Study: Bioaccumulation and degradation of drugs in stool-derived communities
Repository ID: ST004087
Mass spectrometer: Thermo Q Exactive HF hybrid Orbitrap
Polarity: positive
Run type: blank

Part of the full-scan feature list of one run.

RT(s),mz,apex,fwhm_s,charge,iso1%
111,183.0318,1.0e5,5,-,-
111,141.1023,9.0e4,9,-,-
111,96.9722,7.5e4,17,-,-
111,203.1390,6.5e4,4,-,-
111,171.1381,5.5e4,6,-,-
111,252.2070,5.1e4,5,-,-
111,168.1383,4.9e4,3,-,-
112,69.0452,8.6e4,15,-,-
112,156.0768,7.3e4,5,-,-
112,160.0229,7.1e4,24,-,-
112,372.9780,6.2e4,4,-,-
112,155.0815,1.4e5,12,-,-
112,141.0659,5.6e4,10,-,-
113,193.1085,3.0e5,10,-,-
113,124.0620,8.4e4,8,-,-
113,420.3188,8.3e4,5,-,-
113,250.9727,7.3e4,12,-,-
113,239.1490,5.6e4,4,-,-
113,138.0550,5.3e4,9,-,-
113,193.9592,5.1e4,4,-,-
113,178.0354,4.5e4,2,-,-
113,85.1321,3.8e5,1,-,-
113,286.8920,1.3e5,20,-,-
113,132.1077,9.1e4,4,-,-
113,153.1023,7.5e4,6,-,-
113,148.0969,6.3e4,4,-,-
113,208.1275,6.3e4,5,-,-
113,143.1261,6.1e4,10,-,-
113,170.9611,5.7e4,4,-,-
113,117.1024,5.2e4,12,-,-
113,394.3534,4.8e4,4,-,-
114,395.7955,6.7e4,7,-,-
114,241.0020,5.8e4,4,-,-
114,282.9105,5.4e4,4,-,-
114,214.1055,1.2e5,3,-,-
114,294.2062,4.9e4,5,-,-
114,147.1128,3.7e5,28,-,-
114,182.9757,1.3e5,4,-,-
114,214.0697,8.6e4,4,-,-
114,215.0812,5.4e4,3,-,-
114,363.1721,4.9e4,5,-,-
115,125.0844,1.7e5,3,-,-
115,69.0704,8.1e4,24,-,-
115,145.1700,4.8e4,12,-,-
115,145.1224,4.6e4,3,-,-
115,84.1263,4.1e5,3,-,-
115,143.1853,3.0e5,2,-,-
115,97.0764,2.8e5,16,-,-
115,77.0395,1.6e5,3,-,-
115,595.5883,6.9e4,5,-,-
115,152.0707,5.2e4,5,-,-
116,66.1159,9.1e5,2,-,-
116,60.0580,7.5e5,7,-,-
116,232.9968,3.3e5,3,-,-
116,171.0279,3.3e5,2,-,-
116,87.0921,1.4e5,10,-,-
116,214.1443,1.2e5,5,-,-
116,222.9681,1.1e5,3,-,-
116,182.9755,1.1e5,5,-,-
116,99.0141,1.0e5,5,-,-
116,85.3531,8.3e4,2,-,-
116,722.5098,7.8e4,4,-,-
116,332.9218,7.6e4,2,-,-
116,183.1129,7.1e4,12,-,-
116,143.1181,6.5e4,4,-,-
116,197.0010,5.6e4,7,-,-
116,195.1128,4.8e4,4,-,-
116,168.9195,4.7e4,5,-,-
116,108.0739,4.6e4,5,-,-
116,198.1337,4.5e4,4,-,-
116,208.1909,4.2e4,5,-,-
116,76.0762,3.6e5,3,-,-
116,117.1388,7.0e4,20,-,-
116,158.9723,5.9e4,9,-,-
116,229.1547,5.6e4,7,-,-
116,196.1550,5.6e4,3,-,-
116,397.7929,4.9e4,9,-,-
116,219.1574,4.8e4,7,-,-
116,286.2489,4.7e4,3,-,-
117,88.0761,7.5e5,28,-,-
117,116.1072,3.8e5,75,-,-
117,254.2228,3.0e5,8,1,24
117,272.1428,9.2e4,7,-,-
117,400.8453,6.7e4,9,-,-
117,159.1574,5.5e4,3,-,-
117,142.0040,5.2e4,21,-,-
117,176.1395,5.0e4,3,-,-
117,109.1014,4.6e4,4,-,-
117,139.9985,8.3e4,6,-,-
117,69.1378,7.2e4,5,-,-
117,123.0806,5.6e4,5,-,-
117,235.1540,4.4e4,8,-,-
117,209.1537,4.4e4,5,-,-
118,60.0580,7.9e5,3,-,-
118,442.4002,1.6e5,6,-,-
118,721.5062,1.5e5,6,-,-
118,179.0352,1.3e5,4,-,-
118,216.1384,8.3e4,18,-,-
118,181.0334,7.4e4,4,-,-
118,117.1137,5.0e4,3,-,-
118,318.7926,4.2e4,3,-,-
118,314.8498,1.1e5,5,-,-
118,200.0118,1.0e5,7,-,-
118,134.1062,6.8e4,6,-,-
118,295.8707,6.7e4,24,-,-
118,228.2323,6.6e4,33,-,-
118,184.1444,5.8e4,6,-,-
118,304.9026,4.5e4,7,-,-
119,153.0659,6.0e4,33,-,-
119,117.0912,5.3e4,11,-,-
119,151.0866,4.6e4,4,-,-
119,174.9571,4.3e4,3,-,-
119,90.0917,5.1e5,3,-,-
119,214.0783,2.5e5,21,-,-
119,130.0976,1.0e5,21,-,-
119,327.8814,6.9e4,9,-,-
119,112.0872,6.6e4,5,-,-
119,173.1285,6.3e4,24,-,-
119,372.9779,5.1e4,8,-,-
119,275.0439,4.8e4,3,-,-
119,156.1019,4.8e4,6,-,-
119,85.0764,4.6e4,5,-,-
119,128.0761,3.3e5,2,-,-
119,132.1299,6.7e4,16,-,-
119,177.9798,5.0e4,10,-,-
119,98.9845,4.9e4,27,-,-
119,332.8930,4.2e4,13,-,-
119,163.0965,4.1e4,3,-,-
119,143.1179,4.0e4,3,-,-
120,376.2118,1.9e5,2,-,-
120,73.0765,1.4e5,13,-,-
120,340.1551,1.3e5,2,-,-
120,184.1081,9.7e4,7,-,-
120,135.1289,9.6e4,2,-,-
120,214.0703,8.0e4,24,-,-
120,395.7957,7.1e4,8,-,-
120,196.2214,6.9e4,16,-,-
120,182.9399,5.8e4,16,-,-
120,141.1023,5.7e4,4,-,-
120,124.0935,5.2e4,5,-,-
120,538.5387,5.0e4,7,-,-
120,336.3109,4.8e4,3,-,-
120,214.1006,2.1e5,5,-,-
120,77.0395,1.3e5,12,-,-
120,196.1803,1.3e5,36,-,-
120,193.9301,7.7e4,5,-,-
120,251.1503,7.2e4,3,-,-
120,280.1624,6.3e4,6,-,-
120,156.1132,6.2e4,15,-,-
120,171.0764,5.4e4,6,-,-
120,267.1719,5.2e4,3,-,-
120,230.0846,5.2e4,2,-,-
120,96.0811,5.2e4,4,-,-
120,89.0794,5.0e4,7,-,-
120,126.0773,4.9e4,5,-,-
120,198.1491,4.7e4,3,-,-
120,681.4829,4.7e4,4,-,-
120,188.1070,3.9e4,4,-,-
120,109.1013,3.7e4,2,-,-
121,214.0322,1.5e5,17,-,-
121,182.9756,9.1e4,5,-,-
121,190.9669,6.8e4,28,-,-
121,197.1674,6.2e4,17,-,-
121,97.0651,5.6e4,9,-,-
121,171.1381,5.3e4,5,-,-
121,566.5698,5.2e4,4,-,-
121,186.1852,5.2e4,28,-,-
121,228.0072,5.0e4,3,-,-
121,96.9722,4.5e4,6,-,-
121,199.9173,4.3e4,3,-,-
121,235.1691,3.9e4,2,-,-
121,112.0395,3.4e4,2,-,-
121,134.1176,1.7e5,6,-,-
121,386.8741,6.2e4,8,-,-
121,137.9878,4.4e4,7,-,-
121,371.8502,4.0e4,5,-,-
121,134.0602,4.1e4,4,-,-
122,100.0760,9.6e5,7,-,-
122,241.0017,5.3e4,4,-,-
122,169.1223,4.2e4,4,-,-
122,186.1126,3.9e4,5,-,-
122,214.1008,1.8e5,15,-,-
122,206.0667,3.8e4,3,-,-
123,157.0972,5.8e4,2,-,-
123,196.1538,5.2e4,6,-,-
123,252.2070,4.2e4,3,-,-
123,207.1592,4.1e4,5,-,-
123,171.9594,3.6e4,2,-,-
123,316.8914,7.3e4,20,-,-
123,318.7924,4.6e4,2,-,-
123,232.0267,4.0e4,5,-,-
124,101.0712,8.1e5,7,1,5
124,106.0865,4.3e5,1,-,-
124,103.0617,1.1e5,2,-,-
124,132.1078,8.5e4,5,-,-
124,177.1485,4.9e4,6,-,-
124,208.1081,4.5e4,7,-,-
124,165.1369,4.5e4,15,-,-
124,361.9074,3.8e4,4,-,-
124,363.1717,2.9e4,5,-,-
